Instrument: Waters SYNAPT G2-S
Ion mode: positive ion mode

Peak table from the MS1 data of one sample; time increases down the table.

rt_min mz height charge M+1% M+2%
0.46 225.148 1.8e3 - - -
0.46 117.936 4.3e2 - - -
0.51 139.987 4.5e2 - - -
0.54 129.015 2.3e3 - - -
0.54 144.992 1.5e3 - - -
0.60 110.071 5.2e3 - - -
0.60 156.077 4.7e3 - - -
0.60 109.076 3.7e3 - - -
0.60 100.076 2.0e3 - - -
0.60 130.087 1.9e3 - - -
0.68 138.055 5.4e5 - - -
0.68 114.066 4.8e5 - - -
0.68 118.087 9.4e3 - - -
0.74 144.102 9.0e5 1 6 -
0.74 212.103 1.4e4 - - -
0.74 110.060 3.3e3 - - -
0.74 124.087 3.2e3 - - -
0.74 248.112 2.1e3 - - -
0.74 314.083 1.9e3 - - -
0.74 102.055 1.1e3 - - -
0.74 182.057 1.1e3 - - -
0.74 123.055 1.0e3 - - -
0.74 274.092 5.7e2 - - -
0.74 232.986 5.3e2 - - -
0.82 215.016 5.7e4 1 6 -
0.82 144.066 1.8e4 - - -
0.82 182.080 6.6e3 - - -
0.82 130.050 5.0e3 - - -
0.82 157.073 4.0e3 - - -
0.82 187.057 3.4e3 - - -
0.82 136.039 3.1e3 - - -
0.82 128.071 2.7e3 - - -
0.82 124.076 2.7e3 - - -
0.82 142.087 2.6e3 - - -
0.82 150.078 2.6e3 - - -
0.82 220.118 2.0e3 - - -
0.82 126.055 2.0e3 - - -
0.82 114.055 1.8e3 - - -
0.82 160.133 1.4e3 - - -
0.82 269.075 1.2e3 - - -
